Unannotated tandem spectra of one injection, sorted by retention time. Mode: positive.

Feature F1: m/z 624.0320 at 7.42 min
622.029,100
558.018,6
540.008,15
477.988,10
475.997,7
455.985,5
415.971,4
413.977,3
393.972,4
331.958,4

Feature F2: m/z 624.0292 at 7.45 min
624.034,4
622.028,100
558.014,4
540.002,17
477.987,4
475.995,5
415.971,3
393.976,3

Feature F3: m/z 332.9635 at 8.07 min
332.962,14
241.277,9
184.893,8
168.918,8
167.988,13
166.986,100
160.991,9
109.009,7
105.037,9
75.069,8

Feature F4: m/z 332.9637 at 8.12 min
332.963,12
257.025,4
240.270,8
184.888,5
168.983,7
167.993,18
166.987,100
165.981,9
143.006,4
94.105,4

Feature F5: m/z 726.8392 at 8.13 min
686.438,13
685.433,11
398.893,9
397.947,7
397.887,9
396.883,76
395.888,24
394.889,100
260.868,5
228.903,4

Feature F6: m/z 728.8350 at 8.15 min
687.437,8
686.438,11
685.429,26
398.878,15
397.887,22
396.885,100
395.887,24
394.886,94
248.918,6
186.996,10

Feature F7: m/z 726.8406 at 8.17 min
687.450,14
686.434,14
685.438,34
398.884,16
397.890,18
396.884,71
395.889,36
394.886,100
246.922,8
228.912,9

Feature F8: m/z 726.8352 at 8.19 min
686.440,11
685.433,27
506.871,4
399.908,4
398.888,4
397.884,10
396.886,45
395.887,27
395.021,4
394.887,100

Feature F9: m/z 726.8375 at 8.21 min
686.447,18
685.432,21
398.881,19
397.885,13
396.887,69
395.894,27
394.886,100
387.244,5
258.906,9
129.988,6

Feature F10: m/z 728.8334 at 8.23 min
686.437,24
685.435,21
398.887,13
397.886,19
396.886,69
395.887,29
394.941,9
394.887,100
246.915,6
228.914,10

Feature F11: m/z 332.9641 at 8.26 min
332.965,26
330.345,6
257.022,5
226.056,5
167.984,8
166.988,100
165.981,12
152.018,5
149.059,6
139.980,5

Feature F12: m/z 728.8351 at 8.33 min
686.437,15
685.440,52
472.895,6
397.886,16
396.885,79
395.891,49
394.887,100
230.903,7
187.002,8
104.994,6

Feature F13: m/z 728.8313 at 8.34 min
686.437,17
685.441,24
398.876,10
397.884,16
396.885,53
395.887,15
394.889,100
251.076,5
228.985,7
186.997,8

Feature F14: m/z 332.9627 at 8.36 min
332.966,7
241.271,8
240.269,8
224.037,6
185.078,6
184.889,10
168.982,16
166.988,100
125.003,6
72.072,6

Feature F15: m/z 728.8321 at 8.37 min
687.424,10
686.443,14
685.434,40
398.877,9
397.890,17
396.886,70
395.890,22
394.887,100
228.908,12
104.992,10

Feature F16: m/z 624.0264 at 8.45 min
624.034,4
622.029,100
558.012,7
540.008,17
477.988,6
455.995,3
415.976,3
393.971,4
351.959,5
228.982,5

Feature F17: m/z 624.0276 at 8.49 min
622.028,100
558.019,4
541.003,4
540.004,17
455.989,6
415.964,3

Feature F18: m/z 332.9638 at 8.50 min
279.153,55
240.273,13
224.094,16
223.088,15
167.983,14
166.986,100
158.102,13
150.061,12
149.061,15
133.073,14

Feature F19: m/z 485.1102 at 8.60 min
485.114,100
302.056,25
301.063,26
300.063,21
299.060,25
282.053,19
227.046,28
225.054,29
224.064,34
186.998,19

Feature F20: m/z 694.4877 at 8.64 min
663.452,46
608.398,39
607.386,41
552.333,45
551.325,94
496.275,38
495.266,100
440.203,35
439.202,32
383.150,19

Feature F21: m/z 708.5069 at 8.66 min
664.455,38
663.453,71
608.392,38
607.392,100
552.331,46
551.329,99
497.275,23
496.271,39
495.268,84
439.197,27

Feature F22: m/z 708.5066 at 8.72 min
665.461,13
664.456,36
663.453,83
608.390,36
607.389,100
553.325,12
552.334,48
551.326,93
496.268,26
495.267,76

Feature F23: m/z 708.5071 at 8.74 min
664.456,41
663.452,75
608.393,21
607.392,72
552.332,55
551.328,100
497.278,14
496.271,34
495.269,83
439.205,20

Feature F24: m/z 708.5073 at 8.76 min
664.457,36
663.452,38
608.393,31
607.395,71
553.327,16
552.329,48
551.326,100
496.273,21
495.264,81
439.209,16

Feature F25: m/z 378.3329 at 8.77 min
378.335,100
337.208,10
337.177,11
325.014,9
255.157,12
211.959,9
202.895,11
186.992,13
135.007,12
129.988,9

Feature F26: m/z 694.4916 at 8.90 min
664.459,26
663.457,52
609.410,30
608.393,38
607.388,55
552.337,30
551.330,91
496.270,18
495.269,100
439.202,20

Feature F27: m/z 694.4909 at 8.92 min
664.450,37
663.457,56
608.396,33
607.389,94
552.337,29
551.328,100
496.266,28
495.266,46
439.206,31
268.999,19

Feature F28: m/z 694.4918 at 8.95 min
664.465,32
663.450,35
608.395,56
607.393,42
552.330,37
551.330,83
495.270,100
439.200,27
228.987,18
186.995,16

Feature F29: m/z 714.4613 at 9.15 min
553.344,16
529.252,17
497.317,18
475.199,17
474.197,16
473.194,100
363.189,26
308.133,17
307.130,69
159.078,80

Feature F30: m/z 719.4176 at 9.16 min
719.421,100
474.210,13
393.052,8
390.877,7
350.932,7
346.309,8
293.997,11
228.984,9
199.193,8
159.079,8

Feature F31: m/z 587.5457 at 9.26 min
587.551,100
584.887,7
539.526,10
308.880,7
289.687,8
240.984,6
226.876,6
211.994,7
150.020,7
105.012,8

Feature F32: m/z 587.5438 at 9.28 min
587.549,100
565.909,8
366.854,8
361.939,9
345.119,8
286.985,9
283.212,8
177.106,8
147.051,9
104.990,13

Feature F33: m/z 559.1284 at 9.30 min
559.133,100
358.069,22
357.068,29
356.078,25
287.016,19
283.051,33
228.985,21
228.040,20
227.047,22
223.067,39

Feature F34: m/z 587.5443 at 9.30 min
587.547,100
585.529,7
474.328,7
335.264,6
326.127,6
299.275,6
273.228,6
191.171,7
184.890,8
129.986,6

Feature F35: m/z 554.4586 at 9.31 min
371.103,28
357.068,22
356.074,43
355.072,94
299.064,42
285.011,35
281.053,51
267.001,33
225.045,48
223.065,100

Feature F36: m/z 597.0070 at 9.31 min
348.964,15
348.893,33
311.305,17
310.363,15
295.312,23
293.998,16
269.002,100
266.895,25
221.138,15
186.996,69

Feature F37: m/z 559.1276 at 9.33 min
559.132,100
356.068,32
301.059,63
287.006,74
286.014,36
283.056,53
266.899,30
226.050,35
225.052,42
223.061,37

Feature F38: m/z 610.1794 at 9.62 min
565.567,43
356.070,46
355.072,100
310.313,53
309.326,26
299.305,28
282.281,62
281.059,33
221.087,47
149.046,40

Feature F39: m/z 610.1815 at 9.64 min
400.995,34
356.072,47
355.070,100
327.343,36
310.311,35
299.305,47
299.068,42
282.280,42
266.999,39
221.087,31

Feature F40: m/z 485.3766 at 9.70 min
485.382,100
406.314,12
346.894,11
284.857,12
284.816,12
225.895,14
188.011,11
187.005,12
184.889,12
130.156,14

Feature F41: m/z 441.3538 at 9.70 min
441.355,100
356.226,11
299.168,12
227.201,11
221.221,10
203.136,10
185.153,8
172.978,8
124.076,9
111.078,9

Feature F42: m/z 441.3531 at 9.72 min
441.354,100
439.345,11
423.392,12
385.188,13
224.981,14
211.978,11
189.776,16
184.888,22
160.920,17
129.994,11

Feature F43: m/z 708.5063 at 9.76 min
665.452,9
664.455,35
663.453,72
608.393,44
607.390,71
552.331,33
551.329,100
496.269,34
495.266,70
439.207,11

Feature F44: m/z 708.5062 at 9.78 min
665.455,11
664.458,22
663.453,65
608.394,39
607.389,79
552.329,35
551.327,98
496.270,29
495.266,100
439.203,20

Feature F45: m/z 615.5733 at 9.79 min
615.579,100
538.310,10
385.197,10
358.079,10
357.070,11
311.319,16
268.996,17
186.996,17
133.092,10
129.983,11

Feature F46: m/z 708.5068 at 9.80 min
664.458,30
663.454,52
608.395,36
607.390,83
553.335,13
552.333,30
551.329,100
496.270,16
495.266,72
439.205,13

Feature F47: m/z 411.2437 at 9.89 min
369.123,16
331.289,10
330.240,37
329.243,100
282.285,11
199.182,12
185.893,11
184.888,13
154.087,13
127.874,12

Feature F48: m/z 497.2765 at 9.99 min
497.277,100
494.562,9
443.209,9
442.216,9
441.220,21
421.295,8
421.238,7
414.256,10
308.113,8
133.902,7

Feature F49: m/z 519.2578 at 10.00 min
519.261,100
503.230,2
476.297,2
475.301,3
419.235,6
364.168,4
363.171,13
361.189,2
307.112,14
251.048,4

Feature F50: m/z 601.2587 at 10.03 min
521.272,13
520.338,6
520.267,30
519.259,100
284.273,5
251.911,5
221.144,8
188.002,5
130.161,8
104.992,5

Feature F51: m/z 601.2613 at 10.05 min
521.273,10
520.262,44
519.260,100
463.217,7
381.284,7
333.072,7
291.894,7
269.249,7
247.203,7
169.199,7

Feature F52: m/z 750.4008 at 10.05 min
713.387,8
712.391,18
711.378,53
710.386,47
709.380,100
531.069,4
276.049,4
165.096,5
162.108,4
156.820,4

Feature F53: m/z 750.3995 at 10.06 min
713.384,10
712.383,22
711.381,65
710.464,7
710.384,49
709.381,100
709.289,5
268.950,5
229.942,5
137.104,5

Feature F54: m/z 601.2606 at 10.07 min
520.265,27
519.262,100
497.297,13
493.734,13
353.190,12
344.990,13
185.888,22
169.194,12
157.126,13
133.087,14

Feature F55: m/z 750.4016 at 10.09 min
713.390,5
712.378,20
711.375,37
710.384,42
709.378,100
685.437,4
653.311,3
632.480,3
268.996,4

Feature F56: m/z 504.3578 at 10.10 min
459.296,14
403.277,14
403.237,42
348.180,31
347.179,100
292.117,16
291.115,35
236.058,17
235.051,41
184.886,18

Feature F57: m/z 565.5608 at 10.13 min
565.564,15
327.338,34
310.313,70
309.325,21
283.284,20
282.283,100
281.296,17
227.202,16
129.988,19
104.990,17

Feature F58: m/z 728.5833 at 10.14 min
712.586,9
711.558,12
688.435,8
687.439,15
686.438,72
685.436,100
253.281,7
193.161,6
153.168,6
133.087,14

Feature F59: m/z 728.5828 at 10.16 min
728.583,13
688.440,12
687.439,14
686.445,39
685.435,100
427.070,7
253.287,10
221.142,7
177.115,12
133.087,17

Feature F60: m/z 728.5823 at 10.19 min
711.575,7
688.472,10
688.435,11
687.450,24
686.440,55
685.435,100
645.508,5
515.197,6
161.107,5
133.088,7

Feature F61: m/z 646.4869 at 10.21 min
646.494,100
565.161,20
319.023,18
302.296,19
268.998,36
268.891,18
235.950,22
227.209,26
113.133,20
77.938,27

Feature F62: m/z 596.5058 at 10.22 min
579.494,28
519.253,40
327.339,42
311.316,57
310.313,100
309.325,48
177.112,46
155.182,25
133.086,52
123.086,21

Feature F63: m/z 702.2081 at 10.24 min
371.103,35
359.031,35
357.070,24
356.070,45
355.072,100
341.019,25
299.064,45
285.011,34
281.053,39
223.066,49

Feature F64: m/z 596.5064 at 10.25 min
580.485,13
579.485,10
519.260,15
328.341,10
327.340,21
311.317,19
310.312,100
309.322,11
177.113,11
133.084,14

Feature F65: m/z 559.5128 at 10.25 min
559.518,100
557.519,12
557.442,80
435.828,5
315.044,5
261.020,5
254.082,6
231.128,5
228.993,5
68.933,5

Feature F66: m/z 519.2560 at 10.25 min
519.262,100
517.462,9
517.393,10
475.273,9
373.904,8
357.145,10
307.114,8
252.054,8
224.877,8
184.897,11

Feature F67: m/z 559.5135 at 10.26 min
559.516,100
557.438,53
519.299,4
437.008,5
373.924,6
308.297,4
304.920,5
214.186,4
161.099,5
129.986,5

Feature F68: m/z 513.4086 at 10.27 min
513.413,100
430.312,5
268.997,5
266.899,7
262.789,4
215.115,5
186.993,9
184.888,8
135.085,4
104.988,7

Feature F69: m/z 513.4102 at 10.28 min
513.414,100
510.856,5
488.270,4
268.997,7
255.227,5
244.143,4
186.999,4
184.890,11
149.098,4
104.992,7

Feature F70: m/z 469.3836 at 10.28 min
469.388,100
467.392,7
443.462,7
386.212,7
345.301,9
322.832,7
299.310,8
213.218,8
211.225,9
195.112,7

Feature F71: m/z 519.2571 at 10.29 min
519.258,100
437.249,10
329.252,12
307.111,19
305.267,13
284.831,11
269.900,11
257.045,11
184.893,11
155.069,12

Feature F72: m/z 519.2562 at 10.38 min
519.259,100
517.363,19
481.274,14
440.403,13
311.297,14
296.332,13
259.086,13
184.886,20
129.989,13
46.935,16

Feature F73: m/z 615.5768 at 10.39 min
615.584,100
613.838,10
612.910,11
531.877,10
425.024,9
266.896,17
227.207,15
203.088,9
123.081,10
121.058,10

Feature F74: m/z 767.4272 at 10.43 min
686.433,21
685.437,100
685.245,12
566.124,12
273.186,13
260.985,12
221.142,13
161.123,13
117.096,13
102.128,13

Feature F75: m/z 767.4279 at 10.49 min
688.446,8
687.449,8
686.445,57
685.439,100
389.448,6
362.240,7
142.102,7
104.997,7
103.131,12
102.129,34

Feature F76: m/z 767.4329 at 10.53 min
687.448,10
686.716,3
686.447,57
685.581,4
685.441,100
540.011,4
519.254,4
294.005,4
269.002,7
102.128,24

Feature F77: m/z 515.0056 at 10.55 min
513.422,3
270.009,7
269.003,56
267.899,4
266.897,4
189.002,4
187.000,100
184.893,12
105.996,4
104.994,49

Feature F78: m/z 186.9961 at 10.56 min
185.105,12
174.121,11
173.109,10
172.101,9
170.096,20
162.995,10
128.061,11
105.861,11
104.994,100
101.905,10

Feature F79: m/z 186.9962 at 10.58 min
172.103,9
171.113,11
158.089,13
157.078,12
155.088,10
143.088,9
131.068,10
129.073,12
105.998,10
104.994,100

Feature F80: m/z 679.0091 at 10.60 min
663.454,7
608.397,7
607.393,10
551.333,10
495.267,10
433.008,10
270.003,9
269.002,100
186.998,47
104.993,10

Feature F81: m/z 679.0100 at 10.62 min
663.456,6
607.393,8
551.332,6
495.270,8
433.009,11
351.004,5
270.004,9
269.002,100
186.998,60
104.992,12

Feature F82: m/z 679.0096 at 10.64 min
663.457,4
607.393,6
551.329,7
495.271,6
433.010,9
351.004,8
270.004,10
269.001,100
186.998,71
104.991,20

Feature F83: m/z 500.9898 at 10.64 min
271.001,5
270.004,7
269.002,45
254.984,18
187.998,10
186.998,100
184.889,5
172.981,32
104.993,57
50.035,4

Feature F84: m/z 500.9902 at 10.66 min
270.007,4
269.001,35
254.987,23
188.002,7
186.998,100
175.036,4
173.984,5
172.983,18
105.994,7
104.993,55

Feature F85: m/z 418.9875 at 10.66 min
268.999,21
254.986,16
186.998,100
184.970,6
184.900,5
172.980,21
105.994,10
104.992,60
90.977,5
61.019,7

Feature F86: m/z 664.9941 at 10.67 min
663.432,7
495.266,12
440.217,6
433.008,10
351.010,9
270.005,15
269.001,100
254.985,22
186.997,77
104.991,22

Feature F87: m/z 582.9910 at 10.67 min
419.013,6
270.003,7
269.002,56
266.897,5
254.987,32
187.999,9
186.996,100
184.890,7
172.981,21
104.992,31

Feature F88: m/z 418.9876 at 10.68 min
361.168,6
334.144,6
268.999,14
254.982,14
229.912,6
187.997,8
186.996,68
172.981,20
104.992,100
90.090,6

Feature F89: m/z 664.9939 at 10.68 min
551.332,13
496.268,7
495.268,20
419.000,6
270.003,9
269.001,100
266.893,6
254.987,25
186.997,53
104.993,16

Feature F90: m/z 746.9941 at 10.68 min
515.010,12
500.989,10
433.005,22
418.987,11
336.985,9
270.002,13
269.001,100
254.983,24
186.999,44
104.993,14

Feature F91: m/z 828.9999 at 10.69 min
515.009,19
500.992,16
433.003,34
418.994,31
351.016,19
336.996,9
269.000,100
254.983,30
186.998,26
104.992,16

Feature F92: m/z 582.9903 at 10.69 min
326.947,8
268.998,77
262.988,7
254.984,22
188.002,11
186.998,100
177.226,7
172.982,12
104.992,43
91.990,7

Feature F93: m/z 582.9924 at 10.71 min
420.973,77
356.980,49
344.985,45
338.965,70
269.002,50
262.982,62
254.984,27
186.997,100
172.983,26
104.991,53

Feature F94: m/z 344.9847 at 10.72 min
300.185,11
278.963,11
263.016,16
262.984,58
261.964,12
214.147,12
180.982,11
105.013,14
104.991,100
90.983,11

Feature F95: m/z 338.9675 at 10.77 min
295.951,10
294.993,12
292.988,16
274.975,52
256.965,100
232.956,11
214.953,22
116.988,21
104.992,17
98.976,24

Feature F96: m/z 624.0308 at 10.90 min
622.030,100
540.005,10
477.988,5
393.973,3

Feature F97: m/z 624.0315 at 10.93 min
624.033,4
622.029,100
558.017,6
540.006,13
477.987,5
475.989,4
455.986,4

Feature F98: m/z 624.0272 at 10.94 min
622.029,100
558.013,5
540.004,11
477.991,5
455.988,3

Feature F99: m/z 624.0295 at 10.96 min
622.029,100
558.016,5
540.006,13
477.990,4
475.994,4
455.987,4
415.972,3

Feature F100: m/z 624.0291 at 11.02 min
622.025,100
558.011,5
540.002,16
477.986,6
475.992,3
455.987,3
393.968,3

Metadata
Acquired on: impact
Study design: Marine sea surface water and sea spray aerosol samples were collected over a period of weeks in a mesocosm-type study (CAICE). Surface water was extracted on C18 or carbon (CARB) solid-phase filters and compared with aerosol samples by LC-MS.
Preparation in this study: Sea surface water extracted on C18 or carbon solid phase; aerosol collected as sea spray; injections of 5-20 uL; reversed-phase LC on Bruker maXis Impact QTOF.
Run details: material: sea surface water; method: injection 20 uL; extract: carbon solid-phase filter
Dataset: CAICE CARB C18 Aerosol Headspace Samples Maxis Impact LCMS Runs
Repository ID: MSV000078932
